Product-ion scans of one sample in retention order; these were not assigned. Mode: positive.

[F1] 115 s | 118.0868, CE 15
51.8924 / 15
54.3390 / 25
84.9613 / 34
111.2047 / 43
111.6345 / 31
118.0872 / 100

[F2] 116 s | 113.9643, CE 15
69.0718 / 100
97.9705 / 30

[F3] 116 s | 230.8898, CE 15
100.9493 / 62
128.9451 / 77
132.9043 / 18
134.8931 / 45
134.9553 / 23
137.9807 / 28
140.9192 / 68
150.9142 / 20
158.1077 / 19
172.9325 / 100
174.8980 / 20
190.9475 / 46
196.9970 / 18
198.9318 / 21

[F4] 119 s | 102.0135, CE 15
62.9674 / 39
65.9054 / 45
65.9406 / 57
69.9309 / 52
75.8755 / 61
79.0080 / 46
95.1091 / 100
97.9348 / 38

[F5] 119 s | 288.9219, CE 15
128.8729 / 59
130.8999 / 53
132.9109 / 27
136.9535 / 29
156.8926 / 33
161.0145 / 37
170.9304 / 32
172.9364 / 50
183.9624 / 31
192.8690 / 34
212.8680 / 30
230.8899 / 46
232.8890 / 27
268.1976 / 100

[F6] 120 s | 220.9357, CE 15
97.0270 / 24
98.9757 / 28
112.9018 / 67
120.9518 / 30
130.8876 / 25
132.9617 / 42
138.9618 / 25
140.9609 / 100
160.9930 / 37
172.9048 / 29
178.0522 / 23
197.1099 / 45
209.0099 / 44
209.0943 / 31

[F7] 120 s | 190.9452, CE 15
104.9402 / 26
106.0087 / 25
107.0475 / 57
107.9573 / 56
110.0108 / 28
110.0734 / 30
113.9651 / 26
116.9315 / 38
130.0628 / 53
134.8922 / 100
135.0453 / 43
142.9486 / 34
170.9190 / 36
177.0621 / 36

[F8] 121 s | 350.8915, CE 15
140.9176 / 84
157.0074 / 50
204.9119 / 55
212.8887 / 46
240.8748 / 100
240.8819 / 52
242.9275 / 42
252.8928 / 66
262.8622 / 56
265.8484 / 46
271.0061 / 42
271.8732 / 55
272.8940 / 56
278.7122 / 67

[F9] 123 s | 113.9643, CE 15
75.0344 / 100
105.9465 / 57

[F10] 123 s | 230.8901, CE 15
84.9597 / 23
116.9459 / 39
125.9070 / 17
128.9441 / 100
132.9163 / 31
140.9149 / 45
148.0885 / 20
152.9027 / 25
163.9610 / 20
172.9336 / 49
173.9409 / 28
176.9138 / 25
180.9894 / 21
190.9464 / 32

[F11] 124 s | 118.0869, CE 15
62.0029 / 100
102.0123 / 72

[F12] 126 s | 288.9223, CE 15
83.9345 / 49
84.9594 / 40
95.0536 / 48
112.9036 / 45
156.8919 / 100
174.8992 / 46
193.1725 / 94
203.0339 / 41
205.9363 / 58
229.8823 / 55
230.8910 / 85
245.1120 / 48
257.1163 / 57
270.2563 / 49

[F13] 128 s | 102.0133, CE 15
60.8340 / 100
63.9364 / 38

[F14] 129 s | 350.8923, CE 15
84.9599 / 60
109.0638 / 100
154.8924 / 52
196.8994 / 53
214.9178 / 44
240.8810 / 44
242.8712 / 59
259.8328 / 68
272.8483 / 53
284.9427 / 63
286.8817 / 73
288.8804 / 48
290.8651 / 53
293.1371 / 80

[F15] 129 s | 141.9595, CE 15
60.9863 / 30
84.9597 / 27
100.9335 / 21
100.9574 / 26
102.0142 / 100
104.0076 / 27
122.0197 / 24
126.0333 / 28

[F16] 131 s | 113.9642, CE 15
69.4799 / 46
72.1578 / 82
72.9380 / 100
111.9084 / 70

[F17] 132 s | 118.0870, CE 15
72.6696 / 52
91.0399 / 100
118.0860 / 91

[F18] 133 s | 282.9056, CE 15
126.9849 / 44
140.9196 / 67
155.0202 / 58
156.8898 / 46
178.9072 / 47
187.1064 / 50
198.9052 / 62
206.8952 / 50
212.9362 / 71
221.2157 / 54
222.9184 / 90
223.9185 / 92
226.9077 / 68
248.1501 / 100

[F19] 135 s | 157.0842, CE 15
60.9032 / 40
81.9579 / 28
97.9708 / 43
106.9929 / 26
116.0558 / 53
116.9789 / 100
120.9682 / 24
131.0683 / 97
131.0885 / 47
140.9245 / 47
143.0642 / 34
144.0797 / 34
145.0835 / 28

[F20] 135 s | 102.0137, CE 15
54.2317 / 100
81.0322 / 86

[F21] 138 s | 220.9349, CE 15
107.0508 / 66
118.9741 / 48
120.9531 / 37
138.9632 / 58
138.9679 / 50
139.0090 / 60
140.9605 / 79
147.9008 / 43
148.9082 / 53
151.9685 / 100
174.8801 / 63
176.9535 / 54
198.9953 / 48
202.0745 / 53

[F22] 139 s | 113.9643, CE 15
72.9362 / 100
105.6411 / 20

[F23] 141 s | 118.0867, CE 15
85.2861 / 20
118.0859 / 100

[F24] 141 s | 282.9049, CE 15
96.9291 / 45
136.8816 / 50
148.0523 / 100
158.9082 / 51
174.1064 / 42
183.9415 / 42
192.8835 / 70
196.8942 / 45
198.9312 / 50
199.9444 / 74
200.8859 / 54
227.0417 / 58
267.0042 / 53
267.0141 / 44

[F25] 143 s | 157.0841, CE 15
63.0020 / 89
71.9538 / 35
72.9867 / 35
85.0065 / 56
104.0573 / 39
114.9617 / 63
115.9645 / 46
116.0516 / 76
116.9777 / 33
117.0584 / 39
136.9166 / 37
141.1434 / 33
143.0713 / 100
147.9140 / 61

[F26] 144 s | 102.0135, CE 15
63.7457 / 100

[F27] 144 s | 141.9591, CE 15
60.9863 / 27
84.0816 / 46
102.0138 / 100
104.0090 / 65
127.0536 / 28
129.9435 / 15
130.0750 / 24

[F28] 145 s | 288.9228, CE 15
84.9600 / 50
112.9015 / 29
114.9135 / 28
124.9911 / 26
128.8948 / 37
129.9116 / 22
156.8899 / 100
158.9102 / 19
167.0377 / 20
176.0799 / 20
179.0629 / 30
206.9067 / 18
218.2422 / 36
232.9101 / 19

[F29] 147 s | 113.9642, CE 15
50.9430 / 41
62.9200 / 29
72.9369 / 50
80.0395 / 48
83.0818 / 26
88.0073 / 100
93.0844 / 48
100.9928 / 79
104.8581 / 58
106.9050 / 21

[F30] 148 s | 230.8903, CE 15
84.9556 / 26
84.9614 / 44
100.9484 / 20
103.9743 / 20
112.9234 / 33
128.9431 / 71
128.9477 / 18
140.9168 / 45
148.9524 / 18
168.9273 / 37
170.9274 / 21
172.9353 / 100
175.9268 / 20
190.9462 / 30

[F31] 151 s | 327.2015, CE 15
75.0739 / 56
90.1142 / 58
117.0932 / 40
119.0872 / 50
128.8722 / 43
172.8610 / 100
178.0638 / 42
181.1937 / 42
243.1468 / 41
246.8613 / 63
258.9065 / 42
266.8843 / 85
293.0181 / 41
312.0504 / 53

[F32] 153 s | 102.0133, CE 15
88.6389 / 100

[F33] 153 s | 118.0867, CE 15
67.8260 / 47
68.6736 / 100
77.7388 / 93
106.0671 / 50

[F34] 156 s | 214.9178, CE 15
79.0026 / 29
91.0559 / 40
102.0150 / 34
106.0674 / 39
112.9920 / 100
118.9195 / 83
140.9612 / 49
156.9554 / 68
171.0360 / 47
174.0717 / 28
174.9698 / 58
180.9865 / 39
182.9795 / 27
193.9661 / 34

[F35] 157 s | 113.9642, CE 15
114.0931 / 100

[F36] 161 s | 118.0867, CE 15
61.4461 / 7
103.0543 / 28
118.0857 / 100

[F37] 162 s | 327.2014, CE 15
156.0695 / 26
161.1007 / 38
170.8662 / 21
172.8623 / 100
180.8731 / 23
180.9966 / 22
183.9775 / 26
191.0659 / 24
202.8734 / 25
240.9210 / 29
242.8934 / 28
246.8627 / 33
294.8740 / 24
299.0098 / 24

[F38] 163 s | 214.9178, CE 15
82.9532 / 39
92.0267 / 43
102.9969 / 36
112.9001 / 36
132.9189 / 44
134.0396 / 40
138.9011 / 39
152.9004 / 37
152.9541 / 39
152.9643 / 39
156.0965 / 53
186.8403 / 43
187.1815 / 39
205.8157 / 100

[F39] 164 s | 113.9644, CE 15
114.0916 / 100

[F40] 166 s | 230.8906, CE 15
100.9489 / 32
112.9646 / 35
114.9946 / 31
116.9444 / 35
120.9521 / 47
125.0208 / 36
128.9426 / 100
140.9176 / 61
146.0947 / 43
148.9092 / 45
150.9131 / 50
163.8530 / 41
178.9956 / 31
190.9447 / 61

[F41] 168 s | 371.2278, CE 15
73.9551 / 82
84.8650 / 100
87.0461 / 55
97.8591 / 58
153.1887 / 54
156.8897 / 60
177.0505 / 78
211.0158 / 56
274.8861 / 54
288.0066 / 84
293.2178 / 54
296.8358 / 62
304.8823 / 59
352.3846 / 56

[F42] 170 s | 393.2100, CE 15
145.0473 / 6
188.9174 / 5
216.8314 / 5
244.8681 / 5
268.0059 / 6
292.8835 / 4
305.1121 / 4
307.0432 / 4
316.9972 / 5
349.1810 / 6
349.1867 / 6
375.1794 / 4
377.2622 / 7
393.2095 / 100

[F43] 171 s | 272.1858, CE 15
81.0689 / 49
106.0493 / 68
112.9003 / 93
123.1165 / 62
128.9444 / 64
140.9166 / 54
144.0814 / 43
156.8884 / 100
193.9114 / 53
195.9979 / 46
210.1870 / 44
227.9057 / 51
228.9385 / 54
272.1844 / 77

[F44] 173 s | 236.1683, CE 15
56.0493 / 58
87.0619 / 91
88.0668 / 100
116.9930 / 83
119.0427 / 50
124.9413 / 73
125.0610 / 64
128.1002 / 60
132.9400 / 85
134.9610 / 65
162.1419 / 86
167.0692 / 53
175.1089 / 53
176.8552 / 51

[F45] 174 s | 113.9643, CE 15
72.9380 / 86
85.0947 / 100
89.0386 / 80

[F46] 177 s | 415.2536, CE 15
123.1197 / 100
133.0876 / 41
145.0520 / 80
155.8909 / 28
177.1102 / 34
194.9637 / 26
203.1093 / 33
216.1237 / 39
228.2140 / 26
240.8834 / 34
265.8074 / 25
280.9523 / 30
367.6779 / 33
390.1807 / 29

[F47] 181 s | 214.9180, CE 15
96.9268 / 53
111.0456 / 57
116.9314 / 45
118.9197 / 72
118.9249 / 53
128.9606 / 49
134.0066 / 63
145.9493 / 45
147.1010 / 54
155.0717 / 54
174.9686 / 56
179.0276 / 100
199.1084 / 45
200.1449 / 81

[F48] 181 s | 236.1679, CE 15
61.0116 / 85
98.9887 / 60
104.0714 / 79
127.8785 / 53
144.9083 / 73
153.0513 / 64
154.9503 / 53
165.0151 / 96
165.0495 / 56
165.0694 / 53
167.0437 / 64
189.0500 / 60
190.1587 / 100
196.1148 / 56

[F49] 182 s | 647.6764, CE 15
129.0677 / 21
197.1421 / 19
385.7404 / 18
399.2358 / 17
492.7602 / 19
529.2562 / 24
576.9385 / 20
602.3481 / 19
604.9940 / 22
605.3335 / 22
620.5004 / 16
628.6678 / 19
644.6663 / 27
647.6776 / 100

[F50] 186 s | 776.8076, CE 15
202.1059 / 63
264.1472 / 65
398.2049 / 100
529.1619 / 65
606.2238 / 79
632.3534 / 65
711.0116 / 62
723.1348 / 91
760.4066 / 72
761.3544 / 69
771.1967 / 85
771.6426 / 87
772.4000 / 64
775.1652 / 73

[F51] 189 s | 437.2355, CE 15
121.8942 / 1
191.0926 / 2
215.9229 / 2
227.0352 / 1
275.7637 / 1
285.8801 / 1
305.1530 / 1
325.0334 / 1
326.0045 / 1
358.9051 / 1
390.8584 / 1
392.8224 / 1
420.7062 / 1
437.2357 / 100

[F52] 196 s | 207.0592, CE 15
84.9596 / 14
91.0544 / 10
120.9551 / 39
128.0661 / 9
131.0608 / 28
136.0235 / 8
138.9649 / 76
150.9199 / 9
156.9733 / 16
163.0316 / 15
163.0370 / 20
164.0406 / 100
166.9617 / 17
183.9868 / 8

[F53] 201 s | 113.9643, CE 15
50.9989 / 22
51.9356 / 47
61.0247 / 81
67.0262 / 29
67.9112 / 72
71.9011 / 45
76.9190 / 100
91.0524 / 40
94.9203 / 33
99.0439 / 31
106.9575 / 28
109.9305 / 92

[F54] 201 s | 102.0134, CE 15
65.0868 / 30
77.0367 / 23
94.1035 / 100

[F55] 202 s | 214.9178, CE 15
80.0568 / 52
112.9691 / 51
114.9592 / 87
116.9458 / 49
120.9549 / 93
122.9484 / 62
128.9619 / 70
129.0716 / 45
139.0336 / 79
140.9184 / 100
158.9702 / 56
161.1064 / 68
174.9656 / 69
180.9844 / 63

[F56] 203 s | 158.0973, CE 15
91.0535 / 6
102.0364 / 5
105.0706 / 5
115.0554 / 4
130.0668 / 4
139.0322 / 5
140.0471 / 4
142.0636 / 5
142.1715 / 6
143.0703 / 4
145.0755 / 4
155.0723 / 4
156.0803 / 6
158.0972 / 100

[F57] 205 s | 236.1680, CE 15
60.9671 / 85
68.0493 / 62
87.0633 / 100
89.1236 / 71
115.0928 / 58
147.9406 / 67
151.0141 / 81
153.0008 / 62
153.9550 / 60
170.8615 / 86
176.0726 / 95
188.7900 / 76
195.2220 / 64
212.9460 / 73

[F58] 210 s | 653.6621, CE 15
86.0975 / 47
230.1504 / 30
245.0984 / 36
459.2517 / 44
459.7554 / 37
460.2558 / 100
568.2260 / 30
588.8259 / 42
589.4420 / 41
602.3259 / 34
604.6274 / 33
644.8236 / 44
650.1600 / 29
650.6633 / 57

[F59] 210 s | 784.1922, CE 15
406.7540 / 20
753.0464 / 25
763.1638 / 42
770.1901 / 26
776.7209 / 26
777.1846 / 26
778.5514 / 22
780.3972 / 46
780.5887 / 100
780.7795 / 19
780.7949 / 61
780.9958 / 42
781.2068 / 28
784.1927 / 51

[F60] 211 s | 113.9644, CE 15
51.1904 / 27
53.5622 / 100
70.5651 / 30
90.0485 / 19
104.3344 / 91

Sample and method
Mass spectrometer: Waters SYNAPT G2-S
